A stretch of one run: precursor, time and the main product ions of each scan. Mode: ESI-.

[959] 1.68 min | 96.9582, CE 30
(78.9571; 999)
(96.9582; 279)

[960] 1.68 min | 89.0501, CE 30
(71.0121; 999)
(87.0069; 721)
(60.9913; 236)

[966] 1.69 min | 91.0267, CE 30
(91.0267; 999)
(89.0110; 27)
(73.0161; 24)
(69.0894; 23)
(71.0119; 8)

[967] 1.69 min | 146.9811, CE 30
(89.0225; 999)
(61.9866; 304)
(129.0174; 172)
(103.0380; 52)
(146.9810; 49)
(90.0257; 46)
(85.0276; 38)

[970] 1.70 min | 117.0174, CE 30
(73.0277; 999)
(99.9239; 289)
(117.0174; 224)
(74.0229; 156)
(72.0073; 95)
(99.0068; 89)
(59.0119; 39)
(74.0309; 38)
(71.0484; 33)
(100.9241; 32)

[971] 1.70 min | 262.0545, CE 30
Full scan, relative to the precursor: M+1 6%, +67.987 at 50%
(150.0403; 999)
(89.0225; 268)
(133.0136; 122)
(151.0449; 38)
(262.0549; 36)
(235.0122; 31)

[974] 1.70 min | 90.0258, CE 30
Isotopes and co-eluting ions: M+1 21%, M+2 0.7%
(90.0259; 999)
(72.0153; 21)
(88.0102; 21)
(59.9630; 5)

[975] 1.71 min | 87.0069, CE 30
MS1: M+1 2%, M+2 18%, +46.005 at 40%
(87.0069; 999)
(69.3952; 40)
(59.0120; 33)
(69.3920; 23)
(78.1368; 13)

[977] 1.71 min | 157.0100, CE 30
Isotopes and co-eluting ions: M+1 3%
(89.0225; 999)
(90.0259; 30)

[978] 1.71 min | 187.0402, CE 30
(187.0402; 999)
(115.0189; 228)
(125.0953; 186)
(150.0402; 118)
(96.9677; 77)
(127.0493; 74)
(145.0600; 73)
(145.0964; 72)
(125.0701; 69)
(87.9234; 68)
(141.8664; 51)
(128.0333; 40)
(58.0281; 35)
(78.9572; 35)
(123.9445; 33)
(169.0601; 29)
(159.8767; 24)
(151.0450; 19)
(71.0118; 16)
(126.0983; 15)
(103.9182; 13)
(169.0850; 12)

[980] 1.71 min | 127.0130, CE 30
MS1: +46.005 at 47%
(127.0130; 999)
(82.0279; 216)
(84.0436; 73)

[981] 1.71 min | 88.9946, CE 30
(71.0119; 999)
(87.0069; 811)

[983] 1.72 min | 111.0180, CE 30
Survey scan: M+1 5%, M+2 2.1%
(111.0181; 999)
(69.1921; 15)

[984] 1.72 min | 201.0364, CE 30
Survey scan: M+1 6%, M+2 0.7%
(89.0225; 999)
(201.0365; 46)

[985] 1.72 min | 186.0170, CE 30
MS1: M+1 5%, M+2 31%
(150.0403; 999)
(115.0190; 383)
(128.0333; 282)
(125.0953; 265)
(114.0226; 145)
(125.0701; 130)
(133.0137; 127)
(145.0599; 119)
(127.0494; 111)
(145.0964; 107)
(96.9680; 91)
(78.9571; 88)
(99.9238; 83)
(58.0279; 68)
(71.0119; 58)
(169.0597; 51)

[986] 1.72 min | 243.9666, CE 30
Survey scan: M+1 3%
(99.9239; 999)
(173.9608; 627)
(154.0324; 522)
(153.0287; 296)
(155.9500; 100)
(100.9240; 96)
(184.0431; 75)
(243.9667; 69)
(115.9188; 67)
(174.9614; 60)
(84.0072; 60)
(155.0446; 58)
(141.0371; 46)
(155.0332; 44)

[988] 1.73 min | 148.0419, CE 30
(89.0225; 999)
(106.0265; 512)
(121.0275; 87)
(148.0405; 65)
(90.0257; 63)

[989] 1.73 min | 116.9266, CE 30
(116.9266; 999)
(73.0277; 463)
(99.9239; 128)
(74.0229; 65)
(99.0069; 55)
(72.0072; 35)
(59.0120; 17)
(100.9239; 17)

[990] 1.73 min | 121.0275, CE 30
(121.0276; 999)
(94.0279; 226)
(61.9866; 75)
(66.0078; 13)
(66.0330; 13)
(108.0197; 12)

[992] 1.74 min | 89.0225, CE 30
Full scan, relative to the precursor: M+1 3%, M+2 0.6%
(89.0225; 999)
(71.0119; 37)
(87.0069; 16)
(60.9912; 8)
(78.9795; 7)

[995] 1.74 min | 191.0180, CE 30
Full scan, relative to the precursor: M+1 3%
(111.0069; 999)
(87.0069; 377)
(85.0276; 214)
(191.0182; 179)
(129.0174; 77)
(112.0101; 45)
(57.0329; 37)
(102.9469; 30)

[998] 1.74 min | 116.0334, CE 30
(73.0277; 999)
(99.9239; 254)
(116.0334; 121)
(99.0069; 88)
(74.0229; 61)
(98.0228; 47)
(72.0438; 44)
(59.0121; 43)
(88.0387; 37)

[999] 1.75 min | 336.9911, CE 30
(231.9721; 999)
(290.9860; 950)
(128.0334; 767)
(150.0401; 609)
(272.0875; 565)
(233.9517; 563)
(143.0445; 454)
(78.9572; 433)
(246.9966; 394)
(181.0604; 390)
(89.0225; 388)
(145.0603; 383)
(96.9677; 378)
(189.9613; 340)
(190.9449; 319)
(185.9839; 315)
(291.9926; 249)
(74.0229; 233)
(256.0919; 218)
(199.0710; 217)
(87.9234; 203)
(254.0776; 193)

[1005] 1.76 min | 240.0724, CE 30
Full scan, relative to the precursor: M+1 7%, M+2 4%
(89.0225; 999)
(128.0334; 576)
(150.0401; 526)
(78.9572; 270)
(195.9223; 180)
(133.0137; 50)
(183.8852; 49)
(96.9678; 41)

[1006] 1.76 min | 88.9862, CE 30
(71.0121; 999)
(87.0070; 708)
(60.9913; 694)

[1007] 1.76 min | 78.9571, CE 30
(78.9572; 999)
(63.9607; 18)

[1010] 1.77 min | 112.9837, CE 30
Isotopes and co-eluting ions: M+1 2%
(68.9939; 999)
(112.9837; 52)

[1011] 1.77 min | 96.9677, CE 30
(78.9572; 999)
(96.9678; 178)

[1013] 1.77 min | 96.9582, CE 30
(78.9572; 999)
(96.9582; 389)

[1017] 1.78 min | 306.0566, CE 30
(143.0443; 999)
(128.0334; 601)
(272.0876; 343)
(160.0056; 258)
(210.0868; 254)
(254.0769; 252)
(179.0444; 205)
(74.0229; 169)
(99.0545; 116)
(177.0322; 103)
(146.0440; 90)
(167.0446; 87)
(86.0229; 79)
(288.0648; 68)
(153.0648; 60)
(141.0653; 59)
(185.0547; 58)
(58.0281; 52)
(145.0600; 51)
(166.0969; 49)
(197.0550; 45)
(242.0771; 42)

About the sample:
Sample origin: Homo sapiens
Study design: Human colorectal cancer RKO cells stably expressing negative control or SIRT3-targeting shRNA were compared by untargeted metabolomics. Cells were treated with nicotinamide and deprived of pyruvate for 72 h to study how SIRT3 affects cell metabolism.
Method: negative mode, HSS T3 reversed phase
Time: 72 h pyruvate deprivation
Material: colorectal cancer cells
Treatment: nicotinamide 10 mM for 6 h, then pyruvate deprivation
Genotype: wild type (negative control shRNA)
Strain: RKO
Data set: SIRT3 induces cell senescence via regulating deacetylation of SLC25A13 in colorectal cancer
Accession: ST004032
